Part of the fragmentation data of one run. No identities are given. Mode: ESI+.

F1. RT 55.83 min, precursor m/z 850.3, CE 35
strong (>30%): 355.1 814.7
medium (5-30%): 267.1 281.2 297.1 325.1 341.2 371.1 429.1 445.0 503.0 518.9 576.2 576.8 814.0 815.9
weak (<5%): 251.1 592.8

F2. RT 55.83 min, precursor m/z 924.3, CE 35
strong (>30%): 355.3 429.1 888.1 888.7
medium (5-30%): 267.1 281.4 340.9 371.0 444.9 467.3 518.9 856.0 863.7 868.4 877.5 889.4 905.6 907.0

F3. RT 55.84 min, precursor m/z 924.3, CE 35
strong (>30%): 355.2 429.0 888.7
medium (5-30%): 281.2 325.1 341.2 356.2 371.0 372.1 430.1 445.1 503.1 518.9 839.6 868.1 887.9 889.6 907.4

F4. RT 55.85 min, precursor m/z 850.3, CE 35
strong (>30%): 355.1 356.2 814.8 815.8
medium (5-30%): 267.2 281.1 282.1 341.1 371.0 372.1 429.0 444.9 445.9 503.0 504.1 576.6 805.7 833.9

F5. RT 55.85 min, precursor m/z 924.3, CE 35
strong (>30%): 429.0 430.1 889.6 890.6
medium (5-30%): 268.1 281.2 341.1 342.2 355.1 356.1 371.0 372.1 445.1 446.1 504.0 840.2 888.8 907.6

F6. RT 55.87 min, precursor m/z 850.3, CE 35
strong (>30%): 355.1 814.7
medium (5-30%): 267.1 281.1 325.1 341.1 371.1 429.1 445.0 503.0 518.9 576.8 813.9 815.9
weak (<5%): 250.9 296.9 298.9 592.7

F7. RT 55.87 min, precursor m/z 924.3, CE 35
strong (>30%): 341.2 355.0 429.1 888.7
medium (5-30%): 267.1 281.2 305.5 324.9 358.5 370.9 445.1 650.2 669.6 719.4 739.8 821.1 838.3 906.8

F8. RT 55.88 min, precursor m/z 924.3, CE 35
strong (>30%): 355.1 429.0 888.6
medium (5-30%): 267.3 281.1 325.1 341.2 356.2 358.7 371.1 430.1 445.0 502.9 518.8 887.8 889.7
weak (<5%): 651.0 871.8

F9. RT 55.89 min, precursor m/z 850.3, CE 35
strong (>30%): 281.2 355.1 356.1 370.9 429.0 445.0 576.7 814.1 814.8 815.8
medium (5-30%): 267.1 282.1 341.1 430.1 446.1 503.2 504.0 637.3

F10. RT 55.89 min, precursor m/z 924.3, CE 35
strong (>30%): 429.0 430.1 889.6
medium (5-30%): 281.2 341.1 355.2 356.3 371.0 431.1 445.0 504.0 840.4 890.8
weak (<5%): 371.8 503.1 650.7 651.6 867.9

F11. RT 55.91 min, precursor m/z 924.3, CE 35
strong (>30%): 355.2 429.0 888.5
medium (5-30%): 267.1 281.3 325.1 341.1 371.1 445.1 502.9 518.9 650.7 887.8
weak (<5%): 358.7 576.6 872.5

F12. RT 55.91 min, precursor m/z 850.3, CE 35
strong (>30%): 355.1 445.2 814.7
medium (5-30%): 267.0 281.2 341.1 371.0 429.2 483.6 502.6 503.2 519.3 576.8 761.7 764.1 813.4 831.6 832.7

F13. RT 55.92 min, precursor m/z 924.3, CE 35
strong (>30%): 355.1 429.0 888.1 888.7 889.6
medium (5-30%): 281.2 325.1 341.0 356.2 371.0 430.1 445.0 503.1 519.0 902.4 906.6
weak (<5%): 282.1 839.8

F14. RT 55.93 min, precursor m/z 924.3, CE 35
strong (>30%): 430.0 889.1 889.7
medium (5-30%): 281.3 341.2 355.1 356.1 371.1 429.1 431.1 445.0 446.0 840.2 865.9 890.7
weak (<5%): 325.2 372.0 881.7

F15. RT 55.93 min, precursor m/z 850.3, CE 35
strong (>30%): 355.1 356.1 814.8 815.7
medium (5-30%): 267.2 281.2 298.6 325.1 341.2 371.0 372.0 429.2 445.0 503.0 504.2 576.6 593.0 813.9

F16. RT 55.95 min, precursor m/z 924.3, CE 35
strong (>30%): 355.2 429.0 888.7
medium (5-30%): 281.2 325.1 341.1 371.0 445.1 503.1 518.9 650.8 888.0
weak (<5%): 267.1 358.7 502.5 576.9 592.7

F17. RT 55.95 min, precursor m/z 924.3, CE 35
strong (>30%): 355.1 429.1 888.6
medium (5-30%): 267.1 281.2 325.2 341.1 342.2 356.2 371.0 430.0 445.1 503.1 577.0 650.8 889.8
weak (<5%): 372.0 755.7

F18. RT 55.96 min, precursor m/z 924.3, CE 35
strong (>30%): 889.6
medium (5-30%): 266.9 325.1 341.0 342.1 355.2 356.1 357.1 371.1 372.1 429.0 430.2 431.0 446.1 890.7
weak (<5%): 281.2 445.4 840.3

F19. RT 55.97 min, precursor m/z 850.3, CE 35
strong (>30%): 281.1 355.2 429.2 445.1 814.4 815.0
medium (5-30%): 267.1 341.1 371.0 482.4 483.5 492.7 503.0 576.8 687.8 720.4 813.8 831.8

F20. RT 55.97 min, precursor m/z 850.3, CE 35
strong (>30%): 281.0 355.1 429.0 814.7 815.8
medium (5-30%): 267.0 297.0 341.2 356.2 371.1 372.2 445.1 446.1 503.0 518.9 576.7 723.3 765.3

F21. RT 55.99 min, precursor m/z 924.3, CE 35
strong (>30%): 355.1 429.1 888.6
medium (5-30%): 267.0 281.2 325.1 341.1 371.0 445.1 503.2 519.0 650.8 887.9
weak (<5%): 327.1 358.8 576.7 872.3

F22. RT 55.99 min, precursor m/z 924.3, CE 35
strong (>30%): 355.1 429.0 888.7 889.8
medium (5-30%): 281.3 325.1 341.1 356.2 358.7 371.1 430.1 445.1 503.0 519.2 650.4 840.3 888.0 902.1

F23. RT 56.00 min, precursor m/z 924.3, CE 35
strong (>30%): 429.0 430.0 889.6
medium (5-30%): 281.1 325.1 341.2 342.3 355.1 356.2 371.0 372.0 431.1 445.0 446.1 519.9 888.9 890.7
weak (<5%): 504.0

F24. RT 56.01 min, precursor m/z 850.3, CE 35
strong (>30%): 281.1 355.1 814.0 814.9 831.7
medium (5-30%): 325.1 341.1 371.0 429.1 445.1 482.6 503.0 519.3 576.3 637.4 764.7 781.4 832.7

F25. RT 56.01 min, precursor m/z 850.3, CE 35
strong (>30%): 355.1 814.8 815.8
medium (5-30%): 251.2 267.0 281.2 282.2 325.0 341.1 356.2 371.1 372.1 429.0 445.1 503.0 576.4 814.0 832.8

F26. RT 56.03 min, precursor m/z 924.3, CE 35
strong (>30%): 355.1 429.0 888.5
medium (5-30%): 267.2 281.1 325.1 341.1 371.0 444.9 502.9 518.9 650.6
weak (<5%): 358.9 576.7 666.7 887.2

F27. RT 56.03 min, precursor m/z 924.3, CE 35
strong (>30%): 355.1 429.0 430.1 888.7 889.8
medium (5-30%): 267.0 281.1 325.3 326.2 341.1 356.1 371.0 372.1 444.9 576.6 839.4 881.9 887.8

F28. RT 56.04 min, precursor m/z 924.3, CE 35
strong (>30%): 429.1 889.7
medium (5-30%): 341.1 342.1 355.2 356.2 371.1 372.1 430.2 444.9 446.0 888.9 890.6
weak (<5%): 267.1 281.1 431.3 503.1 840.5

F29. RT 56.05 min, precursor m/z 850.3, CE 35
strong (>30%): 355.3 814.5
medium (5-30%): 251.2 267.2 281.2 298.6 325.2 341.1 371.0 429.0 445.0 483.3 502.6 503.2 519.1 576.4 789.7 831.6

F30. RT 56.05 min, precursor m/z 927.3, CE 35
strong (>30%): 357.2 429.1 430.0 431.2 446.7 890.9 891.7
medium (5-30%): 282.3 342.3 343.1 355.2 356.2 432.0 502.8 647.6 841.3 865.6 908.6

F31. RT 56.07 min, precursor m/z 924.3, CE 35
strong (>30%): 355.2 429.0 888.6
medium (5-30%): 267.1 281.2 325.2 341.1 358.6 371.1 445.0 502.9 518.9 576.6 650.8 887.7
weak (<5%): 592.8 666.4 872.5

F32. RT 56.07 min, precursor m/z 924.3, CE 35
strong (>30%): 341.1 355.0 429.1 430.1 445.1 888.6 889.7
medium (5-30%): 267.3 281.2 325.1 342.3 356.1 370.9 372.0 503.0 504.0 651.7 839.7

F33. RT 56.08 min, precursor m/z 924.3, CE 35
strong (>30%): 429.1 430.0 889.7
medium (5-30%): 281.2 341.1 355.1 356.2 371.0 431.1 445.1 446.1 888.8 890.7
weak (<5%): 267.1 325.0 342.0 343.1 372.0

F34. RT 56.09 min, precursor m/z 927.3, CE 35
strong (>30%): 355.2 429.0 430.0 431.1 890.5 891.6
medium (5-30%): 282.1 283.5 341.2 343.2 356.1 357.2 373.1 432.1 503.1 841.4 867.1 908.7

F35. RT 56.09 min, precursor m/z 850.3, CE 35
strong (>30%): 281.2 355.2 429.0 814.1 814.7
medium (5-30%): 251.2 267.1 284.9 325.1 341.2 371.1 445.1 502.9 519.0 576.9 669.8 781.7 798.0

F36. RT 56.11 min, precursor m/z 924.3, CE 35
strong (>30%): 355.1 429.1 888.5
medium (5-30%): 267.1 281.1 325.1 341.2 371.0 445.0 503.0 518.9 650.6
weak (<5%): 358.8 576.7 666.6 887.4

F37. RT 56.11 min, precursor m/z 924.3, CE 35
strong (>30%): 356.3 372.3 429.2 430.2 889.7
medium (5-30%): 281.3 355.2 371.3 518.8 520.0 621.6 631.1 652.5 669.5 697.6 794.9 907.8 908.6

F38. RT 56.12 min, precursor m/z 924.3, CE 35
strong (>30%): 429.0 430.1 889.6
medium (5-30%): 281.2 325.0 341.1 355.0 356.2 371.0 372.0 431.2 445.1 446.0 503.0 888.9 890.8
weak (<5%): 282.2 342.1

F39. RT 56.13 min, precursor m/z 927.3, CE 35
strong (>30%): 341.3 355.1 357.2 429.0 430.1 431.1 890.6 891.5
medium (5-30%): 343.1 356.3 370.9 432.1 446.1 504.9 697.4 839.9 841.2 882.9

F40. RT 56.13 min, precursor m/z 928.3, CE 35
strong (>30%): 891.7
medium (5-30%): 281.2 343.1 355.1 356.2 357.2 358.2 372.1 373.0 429.1 430.1 431.1 432.1 445.0 446.1 447.0 892.7
weak (<5%): 370.9

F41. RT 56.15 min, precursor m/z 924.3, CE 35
strong (>30%): 355.1 429.0 888.6
medium (5-30%): 281.2 325.1 341.0 371.1 445.0 503.1 519.0 887.9
weak (<5%): 267.1 358.6 576.6 650.4 651.0 666.5 872.4

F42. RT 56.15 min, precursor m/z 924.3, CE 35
strong (>30%): 371.0 429.1 430.2 889.7
medium (5-30%): 281.2 355.3 372.2 445.1 490.1 502.9 650.3 733.5 771.3 773.9 840.2 866.8 906.8 907.8

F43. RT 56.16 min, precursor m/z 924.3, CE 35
strong (>30%): 429.1 430.0 889.7
medium (5-30%): 281.0 341.1 342.2 355.1 356.2 371.0 431.1 445.0 446.0 503.1 888.8 890.8
weak (<5%): 372.1 504.2 651.6

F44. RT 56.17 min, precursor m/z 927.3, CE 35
strong (>30%): 355.1 429.1 430.1 431.2 890.5 891.6
medium (5-30%): 281.2 324.9 327.3 356.2 357.1 373.2 432.1 444.8 628.5 669.9 736.9 841.3

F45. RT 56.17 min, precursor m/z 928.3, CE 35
strong (>30%): 431.0 891.5
medium (5-30%): 281.3 341.2 355.1 356.2 357.2 358.2 371.0 372.0 373.1 429.0 430.0 432.2 445.1 446.1 447.0 892.8

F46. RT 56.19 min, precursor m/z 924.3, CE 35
strong (>30%): 355.2 429.0 888.6
medium (5-30%): 267.1 281.2 325.1 341.2 371.0 445.1 503.1 518.9 650.7 887.8
weak (<5%): 358.7 576.7 666.9 872.3

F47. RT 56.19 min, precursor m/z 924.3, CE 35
strong (>30%): 355.2 429.1 430.1 889.6
medium (5-30%): 281.1 326.2 341.2 342.2 356.1 358.7 371.0 372.1 445.0 446.0 502.9 504.2 518.7 520.1

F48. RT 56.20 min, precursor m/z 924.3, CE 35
strong (>30%): 429.1 889.6 890.6
medium (5-30%): 267.0 281.1 341.1 342.1 343.2 355.1 356.1 357.1 371.0 430.1 431.1 445.1 446.1
weak (<5%): 325.3 888.7

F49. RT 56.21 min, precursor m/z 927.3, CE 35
strong (>30%): 355.3 429.2 430.1 431.0 890.4 891.8
medium (5-30%): 281.2 340.9 341.9 356.3 357.2 371.1 373.1 432.2 446.7 505.1 520.9 891.0

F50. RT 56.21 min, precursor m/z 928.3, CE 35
strong (>30%): 430.2 431.1 891.6
medium (5-30%): 281.1 341.2 342.1 343.3 355.2 356.2 357.4 372.1 373.0 429.1 432.1 446.1 447.0 890.9 892.7

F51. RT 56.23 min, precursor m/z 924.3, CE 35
strong (>30%): 355.2 429.0 888.7
medium (5-30%): 267.1 281.1 325.1 341.1 371.0 445.0 503.0 519.0 650.7 888.0
weak (<5%): 358.7 576.8 666.6 887.2

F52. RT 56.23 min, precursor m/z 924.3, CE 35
strong (>30%): 355.2 429.1 430.0 889.6
medium (5-30%): 281.3 342.3 356.2 371.1 372.0 445.0 445.9 503.1 504.2 519.9 669.8 866.5 888.9 907.6

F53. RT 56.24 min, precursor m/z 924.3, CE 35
strong (>30%): 355.1 429.1 430.0 431.1 889.4 890.1 890.7
medium (5-30%): 267.1 281.2 325.1 341.1 342.1 343.0 356.1 357.2 371.0 445.0 446.0

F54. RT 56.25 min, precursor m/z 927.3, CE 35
strong (>30%): 355.1 430.2 890.3 891.5
medium (5-30%): 281.2 341.1 356.0 357.2 371.1 372.9 429.1 431.1 432.1 445.2 446.3 518.7 579.1 892.1

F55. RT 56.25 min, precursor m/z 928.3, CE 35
strong (>30%): 429.1 430.0 431.1 890.9 891.8
medium (5-30%): 281.4 283.2 341.0 342.2 355.1 356.2 357.1 358.0 372.1 373.0 432.0 447.0 448.1

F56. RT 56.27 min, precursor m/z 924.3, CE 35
strong (>30%): 355.1 429.0 888.7
medium (5-30%): 281.2 325.0 341.2 371.0 445.0 503.0 518.9 887.8
weak (<5%): 267.2 358.7 576.6 650.4

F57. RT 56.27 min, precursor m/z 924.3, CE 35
strong (>30%): 355.2 429.0 430.2 889.1 889.7
medium (5-30%): 281.3 325.0 326.0 341.3 342.1 356.2 370.9 372.1 445.0 446.1 503.1 519.3 520.1

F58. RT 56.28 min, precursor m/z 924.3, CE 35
strong (>30%): 429.0 890.5
medium (5-30%): 325.1 341.1 355.0 356.2 357.1 371.0 430.0 431.1 445.0 889.5
weak (<5%): 281.2 327.0 342.2 372.0 447.1 888.8

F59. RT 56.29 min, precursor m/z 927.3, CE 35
strong (>30%): 355.2 429.0 430.1 431.1 890.7
medium (5-30%): 281.3 283.2 325.2 341.0 356.2 357.2 371.7 432.1 445.0 841.4 890.0 891.8 909.9

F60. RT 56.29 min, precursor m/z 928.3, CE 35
strong (>30%): 431.1 891.6
medium (5-30%): 281.2 325.3 341.1 355.1 356.2 357.1 358.2 371.3 373.0 429.1 430.1 432.0 446.3 447.0 890.9 892.7

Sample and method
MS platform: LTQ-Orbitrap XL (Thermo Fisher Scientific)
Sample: blank injection
Project: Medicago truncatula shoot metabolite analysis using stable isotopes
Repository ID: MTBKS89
